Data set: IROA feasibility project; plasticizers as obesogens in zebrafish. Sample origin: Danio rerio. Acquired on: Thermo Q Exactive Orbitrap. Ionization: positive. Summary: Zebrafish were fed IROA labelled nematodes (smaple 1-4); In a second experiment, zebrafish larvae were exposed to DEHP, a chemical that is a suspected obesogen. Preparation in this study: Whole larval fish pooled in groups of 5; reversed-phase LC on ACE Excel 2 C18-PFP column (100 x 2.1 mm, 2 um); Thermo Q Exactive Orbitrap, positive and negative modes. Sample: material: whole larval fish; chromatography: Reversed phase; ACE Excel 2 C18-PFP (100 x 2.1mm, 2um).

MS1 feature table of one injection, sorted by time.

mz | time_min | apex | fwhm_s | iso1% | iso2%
84.057 | 10.01 | 5.0e4 | 3 | - | -
164.047 | 10.01 | 4.8e4 | 3 | - | -
221.568 | 10.01 | 4.7e4 | 2 | - | -
103.054 | 10.01 | 4.5e4 | 2 | - | -
607.224 | 10.01 | 3.3e5 | 2 | 37 | 4
107.048 | 10.01 | 2.5e5 | 2 | 6 | -
201.054 | 10.01 | 2.4e5 | 2 | 15 | -
248.052 | 10.01 | 2.3e5 | 2 | - | -
160.550 | 10.01 | 1.8e5 | 2 | - | -
585.237 | 10.01 | 1.6e5 | 2 | 34 | -
357.574 | 10.01 | 1.6e5 | 2 | 43 | -
149.041 | 10.01 | 1.6e5 | 2 | - | -
320.088 | 10.01 | 1.4e5 | 2 | 13 | -
132.512 | 10.01 | 1.3e5 | 3 | - | -
413.639 | 10.01 | 1.1e5 | 2 | 33 | -
401.101 | 10.01 | 1.1e5 | 2 | 19 | -
346.069 | 10.01 | 1.0e5 | 2 | - | -
159.530 | 10.01 | 9.4e4 | 3 | - | -
582.235 | 10.01 | 8.7e4 | 1 | 68 | -
273.075 | 10.01 | 8.5e4 | 2 | 20 | -
165.550 | 10.01 | 6.1e4 | 2 | - | -
152.036 | 10.01 | 5.3e4 | 2 | - | -
140.528 | 10.01 | 5.1e4 | 1 | - | -
261.054 | 10.01 | 5.1e4 | 3 | - | -
563.260 | 10.01 | 4.3e4 | 2 | - | -
111.541 | 10.02 | 3.0e5 | 4 | - | -
152.561 | 10.02 | 2.1e5 | 3 | 22 | -
151.112 | 10.02 | 1.8e5 | 22 | - | -
326.096 | 10.02 | 1.7e5 | 2 | - | -
118.065 | 10.02 | 1.1e5 | 2 | - | -
99.055 | 10.02 | 1.0e5 | 53 | - | -
155.022 | 10.02 | 8.7e4 | 3 | - | -
629.203 | 10.02 | 7.1e4 | 2 | - | -
323.054 | 10.02 | 6.3e4 | 2 | - | -
137.059 | 10.02 | 4.5e4 | 2 | - | -
84.064 | 10.02 | 2.8e5 | 3 | - | -
131.031 | 10.02 | 1.8e5 | 3 | - | -
601.208 | 10.02 | 1.7e5 | 2 | - | -
108.536 | 10.02 | 1.1e5 | 2 | - | -
200.164 | 10.02 | 9.4e4 | 8 | - | -
143.555 | 10.02 | 5.5e4 | 3 | - | -
131.523 | 10.02 | 5.3e4 | 1 | - | -
148.047 | 10.02 | 5.2e4 | 2 | - | -
154.028 | 10.02 | 4.9e4 | 3 | - | -
277.026 | 10.02 | 4.6e4 | 2 | - | -
120.044 | 10.02 | 4.3e4 | 1 | - | -
205.097 | 10.02 | 4.8e4 | 2 | - | -
169.122 | 10.03 | 2.0e5 | 22 | - | -
252.156 | 10.04 | 1.2e5 | 2 | - | -
209.115 | 10.04 | 7.8e4 | 4 | - | -
212.164 | 10.04 | 1.3e5 | 2 | 11 | -
230.175 | 10.04 | 2.3e5 | 2 | 14 | -
155.106 | 10.04 | 1.4e5 | 4 | - | -
265.081 | 10.04 | 7.6e4 | 4 | - | -
187.133 | 10.05 | 6.9e4 | 2 | - | -
90.507 | 10.06 | 7.4e4 | 4 | - | -
162.076 | 10.07 | 1.8e5 | 2 | - | -
116.071 | 10.07 | 4.7e4 | 10 | - | -
82.022 | 10.07 | 1.9e5 | 3 | - | -
97.534 | 10.07 | 4.5e4 | 50 | - | -
349.257 | 10.07 | 4.2e4 | 2 | - | -
223.169 | 10.08 | 1.6e5 | 3 | 14 | -
216.195 | 10.08 | 1.0e5 | 2 | 14 | -
90.549 | 10.08 | 8.3e4 | 3 | - | -
83.517 | 10.08 | 8.1e4 | 6 | - | -
353.221 | 10.08 | 6.7e4 | 2 | 23 | -
89.507 | 10.08 | 1.7e5 | 5 | - | -
263.161 | 10.08 | 1.4e5 | 3 | 18 | -
238.178 | 10.08 | 8.4e4 | 2 | - | -
158.190 | 10.08 | 5.1e4 | 3 | - | -
237.109 | 10.09 | 1.0e5 | 3 | - | -
232.154 | 10.09 | 4.5e4 | 2 | - | -
73.532 | 10.09 | 7.1e4 | 8 | - | -
318.189 | 10.09 | 4.5e4 | 4 | - | -
307.091 | 10.10 | 7.3e4 | 2 | - | -
103.037 | 10.10 | 6.6e4 | 158 | - | -
102.006 | 10.10 | 9.2e4 | 6 | - | -
385.183 | 10.11 | 5.6e4 | 3 | - | -
377.185 | 10.12 | 1.8e5 | 3 | 26 | -
89.507 | 10.12 | 1.6e5 | 1 | - | -
82.022 | 10.13 | 2.0e5 | 2 | - | -
295.150 | 10.13 | 7.5e4 | 3 | 14 | -
89.507 | 10.14 | 1.7e5 | 4 | - | -
225.111 | 10.14 | 6.6e4 | 3 | - | -
162.076 | 10.15 | 1.4e5 | 2 | - | -
73.532 | 10.16 | 7.4e4 | 3 | - | -
323.145 | 10.17 | 1.4e5 | 3 | 16 | -
279.203 | 10.17 | 6.8e4 | 2 | 18 | -
318.189 | 10.17 | 5.3e4 | 2 | - | -
90.549 | 10.17 | 8.0e4 | 6 | - | -
257.221 | 10.17 | 5.5e4 | 2 | - | -
353.156 | 10.17 | 4.6e4 | 3 | - | -
102.061 | 10.18 | 9.6e4 | 9 | - | -
311.146 | 10.18 | 1.8e5 | 3 | 16 | -
213.146 | 10.19 | 3.3e5 | 2 | 13 | -
191.163 | 10.19 | 3.1e5 | 2 | 13 | -
381.188 | 10.19 | 5.1e4 | 4 | 20 | -
109.042 | 10.20 | 5.4e4 | 68 | - | -
73.532 | 10.21 | 7.4e4 | 4 | - | -
144.991 | 10.21 | 4.5e4 | 51 | - | -
102.028 | 10.21 | 4.2e4 | 2 | - | -
89.507 | 10.21 | 1.6e5 | 2 | - | -
70.514 | 10.21 | 4.2e4 | 59 | - | -
82.022 | 10.22 | 2.1e5 | 6 | - | -
83.517 | 10.22 | 7.0e4 | 7 | - | -
89.507 | 10.24 | 1.6e5 | 3 | - | -
171.138 | 10.24 | 6.1e4 | 3 | - | -
90.507 | 10.24 | 6.1e4 | 2 | - | -
369.189 | 10.25 | 8.1e4 | 3 | 18 | -
186.019 | 10.25 | 6.2e4 | 50 | - | -
90.507 | 10.25 | 6.5e4 | 5 | - | -
349.257 | 10.25 | 4.7e4 | 2 | - | -
90.503 | 10.26 | 8.2e4 | 8 | - | -
82.022 | 10.26 | 2.1e5 | 5 | - | -
337.161 | 10.26 | 5.3e4 | 3 | 23 | -
313.162 | 10.26 | 5.0e4 | 8 | - | -
94.521 | 10.26 | 4.8e4 | 23 | - | -
216.195 | 10.27 | 4.5e4 | 2 | - | -
156.042 | 10.28 | 1.6e5 | 50 | - | -
89.507 | 10.28 | 1.7e5 | 1 | - | -
73.532 | 10.28 | 6.9e4 | 5 | - | -
397.183 | 10.29 | 4.5e4 | 5 | 23 | -
295.151 | 10.30 | 5.2e4 | 4 | - | -
221.092 | 10.31 | 6.7e4 | 2 | - | -
152.947 | 10.31 | 6.4e4 | 51 | - | -
83.037 | 10.31 | 4.6e4 | 2 | - | -
83.517 | 10.31 | 7.2e4 | 2 | - | -
165.090 | 10.32 | 5.1e4 | 6 | - | -
90.548 | 10.33 | 7.9e4 | 10 | - | -
90.507 | 10.33 | 6.7e4 | 1 | - | -
119.086 | 10.33 | 8.9e4 | 5 | - | -
89.507 | 10.34 | 1.6e5 | 4 | - | -
83.037 | 10.34 | 5.3e4 | 22 | - | -
193.973 | 10.34 | 4.7e4 | 51 | - | -
147.080 | 10.34 | 4.2e4 | 3 | - | -
106.029 | 10.34 | 5.2e4 | 52 | - | -
83.517 | 10.35 | 6.6e4 | 3 | - | -
237.147 | 10.35 | 5.4e4 | 3 | - | -
211.133 | 10.35 | 4.6e4 | 6 | - | -
82.022 | 10.35 | 1.8e5 | 1 | - | -
102.007 | 10.35 | 9.7e4 | 11 | - | -
99.014 | 10.36 | 6.1e4 | 16 | - | -
500.379 | 10.36 | 9.9e4 | 5 | 26 | -
227.127 | 10.36 | 5.8e4 | 3 | - | -
353.156 | 10.36 | 4.7e4 | 3 | - | -
83.517 | 10.37 | 6.8e4 | 2 | - | -
89.507 | 10.38 | 1.7e5 | 5 | - | -
90.506 | 10.39 | 7.2e4 | 3 | - | -
73.532 | 10.39 | 6.2e4 | 3 | - | -
381.188 | 10.39 | 8.2e4 | 4 | - | -
317.149 | 10.39 | 4.9e4 | 2 | - | -
277.128 | 10.39 | 6.9e4 | 2 | 13 | -
99.014 | 10.39 | 5.7e4 | 3 | - | -
82.019 | 10.40 | 4.3e4 | 4 | - | -
102.062 | 10.40 | 7.9e4 | 2 | - | -
387.274 | 10.40 | 6.8e4 | 2 | 27 | -
427.264 | 10.40 | 6.3e4 | 2 | 31 | -
291.216 | 10.41 | 1.5e5 | 5 | 17 | -
313.198 | 10.41 | 1.0e5 | 5 | 19 | -
311.146 | 10.41 | 1.6e5 | 3 | - | -
308.243 | 10.41 | 7.1e4 | 4 | 22 | -
82.022 | 10.42 | 2.0e5 | 4 | - | -
161.096 | 10.43 | 5.4e4 | 2 | - | -
258.169 | 10.43 | 4.5e4 | 5 | - | -
130.522 | 10.43 | 4.9e4 | 51 | - | -
90.503 | 10.44 | 7.2e4 | 4 | - | -
311.182 | 10.45 | 4.9e4 | 3 | - | -
217.144 | 10.45 | 1.9e5 | 2 | 12 | -
199.133 | 10.45 | 1.3e5 | 2 | 13 | -
169.075 | 10.45 | 8.1e4 | 2 | 19 | -
153.127 | 10.45 | 4.2e4 | 3 | - | -
369.189 | 10.46 | 1.4e5 | 3 | 20 | -
181.122 | 10.46 | 8.6e4 | 3 | - | -
237.109 | 10.47 | 7.9e4 | 3 | - | -
123.080 | 10.47 | 2.0e5 | 4 | - | -
427.264 | 10.48 | 2.9e5 | 2 | 22 | -
405.283 | 10.48 | 1.7e5 | 2 | 22 | -
387.274 | 10.48 | 8.5e4 | 5 | 24 | -
242.632 | 10.48 | 6.5e4 | 2 | 19 | -
90.507 | 10.48 | 6.2e4 | 2 | - | -
222.119 | 10.48 | 5.5e4 | 2 | 25 | -
295.151 | 10.48 | 5.1e4 | 3 | - | -
82.022 | 10.49 | 1.9e5 | 11 | - | -
90.504 | 10.49 | 7.6e4 | 10 | - | -
229.143 | 10.49 | 5.3e4 | 3 | - | -
155.106 | 10.51 | 2.6e5 | 3 | 8 | -
147.062 | 10.51 | 6.3e4 | 2 | - | -
173.117 | 10.51 | 4.8e4 | 3 | - | -
90.507 | 10.51 | 6.5e4 | 2 | - | -
73.532 | 10.53 | 7.3e4 | 9 | - | -
102.007 | 10.53 | 8.8e4 | 6 | - | -
311.146 | 10.54 | 1.1e5 | 3 | - | -
385.183 | 10.54 | 5.2e4 | 4 | - | -
83.517 | 10.55 | 8.1e4 | 11 | - | -
99.014 | 10.55 | 5.2e4 | 17 | - | -
369.189 | 10.56 | 1.1e5 | 5 | 17 | -
157.122 | 10.56 | 4.8e4 | 3 | - | -
119.086 | 10.56 | 6.8e4 | 6 | - | -
178.111 | 10.57 | 7.1e4 | 46 | 27 | -
162.086 | 10.58 | 4.7e4 | 2 | - | -
